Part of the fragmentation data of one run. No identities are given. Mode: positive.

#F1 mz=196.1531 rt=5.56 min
mz,intensity
194.009,35
173.131,70
156.126,60
155.124,100
154.972,42
154.072,55
133.095,44
81.067,50

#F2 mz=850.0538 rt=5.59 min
mz,intensity
809.010,33
807.996,100
805.070,13
628.978,11
377.960,11
304.788,13
284.089,13
282.929,13
199.000,13
107.967,15

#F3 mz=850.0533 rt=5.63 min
mz,intensity
850.045,70
809.111,21
809.012,50
808.000,100
675.978,37
434.953,23
359.948,20
342.945,19
292.029,16
228.118,18

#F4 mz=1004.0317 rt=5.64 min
mz,intensity
944.956,71
943.978,93
943.949,100
891.215,32
851.104,59
835.479,32
712.609,32
381.258,43
256.132,40
228.118,38

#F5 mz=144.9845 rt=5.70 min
mz,intensity
144.986,100
131.966,25
121.970,25
113.964,9
104.961,13

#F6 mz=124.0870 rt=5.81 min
mz,intensity
124.517,5
124.086,100
123.963,27

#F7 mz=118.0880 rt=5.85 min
mz,intensity
118.087,100
105.804,9

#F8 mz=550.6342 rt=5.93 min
mz,intensity
550.632,100
538.489,8
527.008,11
521.007,7
516.882,6
511.019,6
421.027,6
326.750,5
244.809,9
228.124,16

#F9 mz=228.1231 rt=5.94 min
mz,intensity
228.123,100
175.951,10
169.989,17
117.956,7

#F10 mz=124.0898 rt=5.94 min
mz,intensity
124.086,100

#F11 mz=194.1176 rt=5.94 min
mz,intensity
176.072,100
175.977,39
175.929,38
167.058,71
83.022,66

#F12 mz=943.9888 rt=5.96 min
mz,intensity
943.988,100
940.805,18
864.938,13
834.965,13
635.301,18
587.898,12
571.862,14
513.099,17
258.849,18
177.090,13

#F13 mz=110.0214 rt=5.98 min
mz,intensity
98.512,66
97.515,23
91.036,15
89.508,100
88.679,5
88.006,30
87.005,36

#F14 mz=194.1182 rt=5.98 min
mz,intensity
194.119,100
174.985,14
143.974,17
138.073,21
135.046,34
117.996,13

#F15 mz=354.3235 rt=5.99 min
mz,intensity
352.320,35
331.302,100
313.280,59
296.294,49
265.056,43
262.094,54
260.760,29
228.119,99
206.797,59
151.933,39

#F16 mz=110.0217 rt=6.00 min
mz,intensity
110.020,100
99.947,42
89.016,52

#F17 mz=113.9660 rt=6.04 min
mz,intensity
114.092,71
114.059,22
113.965,100

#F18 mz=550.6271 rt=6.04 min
mz,intensity
550.627,100
530.003,8
527.002,13
517.995,7
388.220,7
254.820,8
244.026,7
229.120,11
228.124,9
116.975,8

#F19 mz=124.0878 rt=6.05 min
mz,intensity
124.088,100
116.971,16
113.963,6

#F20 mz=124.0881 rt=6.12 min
mz,intensity
124.090,100
115.963,9
113.964,11

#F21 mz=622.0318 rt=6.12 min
mz,intensity
622.031,100
558.021,3
540.997,3
540.005,13
497.980,3
415.973,2
413.978,5
331.951,7
321.001,3
269.002,3

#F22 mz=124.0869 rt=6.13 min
mz,intensity
124.088,100
114.969,10
107.060,13

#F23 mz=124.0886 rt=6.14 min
mz,intensity
124.086,100
113.967,18
91.525,4

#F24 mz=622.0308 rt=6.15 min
mz,intensity
622.032,100
540.000,13
477.983,5
455.980,4
415.969,4
309.955,4
289.950,5
269.942,7
229.918,7
228.922,4

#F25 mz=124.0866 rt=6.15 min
mz,intensity
124.115,3
124.087,100
123.963,12
123.080,8

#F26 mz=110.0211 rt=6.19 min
mz,intensity
110.021,100
99.012,38
80.940,25
78.998,28

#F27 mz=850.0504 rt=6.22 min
mz,intensity
812.877,29
808.007,100
675.974,28
543.965,33
321.930,23
247.934,21
229.122,23
227.924,36
201.051,30
190.081,24

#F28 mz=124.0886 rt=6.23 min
mz,intensity
124.089,100
116.969,12

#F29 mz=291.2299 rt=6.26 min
mz,intensity
278.024,40
275.248,72
230.061,80
173.918,100
162.012,14
153.002,67
137.009,79
115.961,100

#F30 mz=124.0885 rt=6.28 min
mz,intensity
124.086,100
97.029,16

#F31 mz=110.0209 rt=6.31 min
mz,intensity
110.020,100
99.012,42
91.050,19
90.949,27
90.008,60
88.022,40
87.005,40
78.001,46

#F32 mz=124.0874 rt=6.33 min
mz,intensity
124.088,100
123.089,5

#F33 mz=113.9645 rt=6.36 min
mz,intensity
114.091,73
114.073,11
113.964,100
113.081,17

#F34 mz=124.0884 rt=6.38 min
mz,intensity
124.087,100
123.963,16
123.094,20
122.964,18

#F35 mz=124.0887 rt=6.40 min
mz,intensity
124.086,100
115.969,17

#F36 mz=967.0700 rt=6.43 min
mz,intensity
924.020,15
923.005,24
922.008,100
813.396,8
565.963,9
382.047,8
348.965,13
342.919,10
321.933,10
229.922,10

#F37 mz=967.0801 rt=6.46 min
mz,intensity
964.477,11
923.016,18
922.015,100
789.987,15
743.708,9
655.977,9
434.262,16
406.181,8
300.003,11
177.948,11

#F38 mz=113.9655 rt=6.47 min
mz,intensity
114.092,100
113.963,34

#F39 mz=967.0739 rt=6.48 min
mz,intensity
922.995,14
922.117,14
922.006,100
875.492,10
677.988,10
429.817,8
360.861,9
349.000,8
319.938,8
267.021,10

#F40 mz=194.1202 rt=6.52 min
mz,intensity
194.120,100
175.100,19
166.197,15
153.943,19
137.032,17
135.042,23
82.024,16

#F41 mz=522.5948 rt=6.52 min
mz,intensity
522.595,100
505.906,7
484.118,4
451.166,5
345.066,7
338.028,5
335.860,4
329.103,5
322.192,6
298.353,7

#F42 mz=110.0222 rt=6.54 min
mz,intensity
110.022,100
98.943,12
87.003,23
86.011,15

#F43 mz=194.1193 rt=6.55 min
mz,intensity
194.119,100
151.938,11
136.087,13

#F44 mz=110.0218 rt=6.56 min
mz,intensity
110.019,100
98.013,25
89.006,14
77.999,29

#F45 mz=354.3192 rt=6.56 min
mz,intensity
354.319,100
351.914,14
332.305,38
331.299,40
299.267,14
252.272,24
228.122,19
157.110,22
140.086,18
85.102,22

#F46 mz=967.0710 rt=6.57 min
mz,intensity
924.043,19
923.015,42
922.010,100
914.317,14
881.355,19
816.048,17
789.978,18
487.805,23
457.925,13
123.954,19

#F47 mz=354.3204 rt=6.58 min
mz,intensity
354.321,100
352.357,13
332.316,14
331.302,27
314.304,20
228.118,38
185.176,15
182.046,16
145.105,26
113.085,21

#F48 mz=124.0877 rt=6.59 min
mz,intensity
124.087,100
115.963,16
114.609,7

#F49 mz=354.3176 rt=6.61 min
mz,intensity
354.318,100
335.283,15
332.303,24
331.385,15
331.343,19
331.301,38
279.164,20
257.867,16
228.124,50
226.109,17

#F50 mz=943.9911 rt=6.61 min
mz,intensity
943.982,100
903.781,20
757.713,26
741.357,31
735.962,21
691.951,25
603.747,19
575.735,20
350.776,23
229.800,19

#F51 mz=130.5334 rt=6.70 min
mz,intensity
111.018,100
102.087,95

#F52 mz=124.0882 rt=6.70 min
mz,intensity
124.128,15
124.088,100
124.045,18
123.088,13
123.042,17

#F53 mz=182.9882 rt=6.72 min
mz,intensity
159.969,34
154.993,24
143.954,17
141.961,100
139.037,18
137.975,19
97.971,29
93.976,36

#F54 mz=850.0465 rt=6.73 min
mz,intensity
850.046,50
809.009,22
807.999,100
727.788,21
657.980,24
307.271,28
291.831,30
254.795,27
228.122,40
198.860,23

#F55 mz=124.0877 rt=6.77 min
mz,intensity
124.087,100
105.954,15

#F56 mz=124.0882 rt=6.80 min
mz,intensity
124.087,100
113.966,9

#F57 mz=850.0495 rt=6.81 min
mz,intensity
850.042,37
808.002,100
807.882,27
642.050,27
592.745,34
535.688,24
360.927,27
339.941,30
250.808,30
228.116,35

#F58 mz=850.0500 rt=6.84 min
mz,intensity
850.040,43
809.017,31
808.006,100
807.938,13
556.128,15
547.732,12
507.111,13
502.658,14
382.129,22
306.253,19

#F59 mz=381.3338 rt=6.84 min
mz,intensity
367.803,96
365.134,50
292.962,92
254.207,100
210.109,76

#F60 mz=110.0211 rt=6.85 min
mz,intensity
110.021,100
106.092,9
99.019,42
98.017,54
96.999,25
96.010,21
90.006,30
89.009,32

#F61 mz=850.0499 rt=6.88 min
mz,intensity
850.040,38
809.011,55
808.966,41
808.003,100
720.592,34
711.773,29
673.380,50
348.979,30
317.933,32
249.233,32

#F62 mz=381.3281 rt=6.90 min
mz,intensity
381.328,100
360.931,7
359.919,11
347.285,7
245.930,3
214.944,8
198.865,14
195.018,11
178.926,15
114.028,3

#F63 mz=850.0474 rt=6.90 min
mz,intensity
850.059,60
808.995,28
808.002,100
568.973,34
464.986,28
392.877,30
383.693,29
247.936,27
245.931,24
204.145,36

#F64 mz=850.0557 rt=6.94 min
mz,intensity
850.053,38
808.987,25
808.000,100
431.953,28
364.933,34
308.764,22
254.045,28
228.116,30
194.998,20
156.981,20

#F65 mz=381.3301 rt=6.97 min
mz,intensity
381.333,100
363.798,25
360.167,18
353.006,13
343.224,19
341.338,39
335.977,26
323.150,16
289.959,32
249.088,22

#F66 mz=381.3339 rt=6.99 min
mz,intensity
381.332,100
365.305,11
347.258,14
343.217,12
338.199,7
323.130,17
208.815,13
155.066,14
131.029,16
111.035,17

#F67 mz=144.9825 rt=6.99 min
mz,intensity
144.981,100
133.956,4
132.029,2
131.964,32
121.968,68
103.955,21

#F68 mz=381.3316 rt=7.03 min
mz,intensity
381.328,100
363.323,9
355.224,10
345.263,12
343.717,9
326.737,12
297.841,12
278.756,8
261.218,11
168.059,10

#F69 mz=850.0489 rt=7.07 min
mz,intensity
847.484,13
807.989,100
806.996,16
677.021,14
675.981,27
622.569,21
593.054,13
461.994,15
307.200,15
245.938,18

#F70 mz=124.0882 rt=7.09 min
mz,intensity
124.087,100
115.961,10

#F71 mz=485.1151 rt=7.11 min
mz,intensity
485.113,100
482.411,7
427.230,10
419.747,7
367.209,6
355.942,7
301.090,11
286.086,5
228.120,7
210.010,5

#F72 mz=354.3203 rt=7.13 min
mz,intensity
354.317,100
331.299,37
313.291,13
253.194,5
147.085,5
139.144,7
131.089,6
114.100,6
101.041,13
86.108,8

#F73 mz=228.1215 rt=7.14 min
mz,intensity
228.119,100
212.105,11

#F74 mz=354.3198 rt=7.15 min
mz,intensity
354.321,100
338.343,13
331.302,46
314.300,12
313.299,18
306.871,7
296.330,10
267.239,7
114.085,7
99.068,8

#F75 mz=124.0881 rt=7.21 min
mz,intensity
124.087,100
113.956,9
105.954,6

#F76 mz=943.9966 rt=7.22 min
mz,intensity
943.995,100
941.634,18
939.655,17
867.039,12
517.947,17
428.698,17
374.716,11
269.075,14
262.092,13
228.121,21

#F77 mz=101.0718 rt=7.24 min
mz,intensity
101.071,100
91.505,24
75.009,19

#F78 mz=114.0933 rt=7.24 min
mz,intensity
114.092,100
114.074,26

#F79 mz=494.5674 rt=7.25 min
mz,intensity
494.561,100
492.104,20
477.265,13
459.383,14
439.713,17
353.268,13
316.119,18
270.317,28
229.130,20
98.924,19

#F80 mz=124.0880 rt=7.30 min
mz,intensity
124.086,100
115.967,15

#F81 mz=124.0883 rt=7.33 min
mz,intensity
124.086,100
115.968,15
105.950,10

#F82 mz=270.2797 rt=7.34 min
mz,intensity
254.199,95
231.075,58
159.158,100
158.153,88
82.950,68

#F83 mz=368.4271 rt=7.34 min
mz,intensity
368.427,100
366.360,7
350.204,5
324.320,9
268.765,8
260.816,12
228.129,8
175.079,8

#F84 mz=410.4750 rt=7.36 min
mz,intensity
410.476,100
392.806,7
391.353,8
385.087,17
301.972,15
300.202,3
250.973,6
211.102,12
82.946,9
80.950,15

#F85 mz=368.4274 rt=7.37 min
mz,intensity
368.425,100
366.218,7
343.984,8
326.736,6
309.233,8
306.824,11
266.124,7
198.931,7
128.042,8
80.950,10

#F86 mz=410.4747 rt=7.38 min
mz,intensity
408.295,61
353.289,53
351.193,62
343.054,17
313.755,31
312.760,90
276.082,17
111.127,100

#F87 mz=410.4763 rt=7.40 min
mz,intensity
372.246,46
282.975,72
265.908,88
259.894,22
240.285,100
228.126,82
187.052,97

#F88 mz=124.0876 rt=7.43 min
mz,intensity
124.139,5
124.087,100
123.965,10
123.094,5
123.067,5

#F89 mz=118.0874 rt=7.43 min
mz,intensity
118.087,100
109.914,3

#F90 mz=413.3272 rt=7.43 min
mz,intensity
411.501,40
411.472,100
411.064,30
397.791,48
397.413,34
396.418,28
374.726,27
155.077,36
111.115,28
83.040,30

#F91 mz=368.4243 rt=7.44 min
mz,intensity
368.419,100
366.139,5
351.262,6
351.127,2
326.344,5
298.058,4
288.070,5
228.115,2
212.225,6

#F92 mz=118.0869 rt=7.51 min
mz,intensity
118.326,24
118.132,6
118.089,100
117.959,18
117.625,19

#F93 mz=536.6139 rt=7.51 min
mz,intensity
536.612,100
338.098,13
310.032,10
304.052,22
277.910,12
257.949,10
235.242,18
200.861,16
199.965,12
175.019,13

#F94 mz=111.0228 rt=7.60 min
mz,intensity
111.021,100
105.045,34
82.939,89

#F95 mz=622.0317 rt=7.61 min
mz,intensity
622.030,100
540.005,12
393.964,12
327.956,6
292.923,7
289.957,6
267.941,6
229.921,4
228.124,8
227.994,4

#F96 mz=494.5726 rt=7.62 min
mz,intensity
494.566,100
492.529,5
381.310,8
360.152,7
337.782,7
334.938,6
301.790,6
270.307,10
247.113,4
125.078,5

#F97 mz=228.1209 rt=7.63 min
mz,intensity
228.124,100
137.959,10

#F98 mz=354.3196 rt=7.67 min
mz,intensity
354.318,100
352.367,4
333.300,6
332.305,10
331.301,35
314.293,6
313.300,11
147.085,11
144.093,5
113.081,5

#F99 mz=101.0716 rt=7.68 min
mz,intensity
101.071,100
92.740,4
80.000,22

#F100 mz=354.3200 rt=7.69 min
mz,intensity
354.318,100
332.300,15
331.302,42
324.276,3
313.292,17
308.051,4
113.078,6
112.063,4
99.062,5
97.103,3

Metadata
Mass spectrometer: maXis
Study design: Skin swab extracts from human subjects, including lesions, were analysed by LC-MS/MS for untargeted metabolomics. Swabs were arranged on two plates, with blanks, pooled QCs, saline and lotion controls.
Sample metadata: run type: blank
Data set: skin swabs
Keywords: skin swabs, lesions
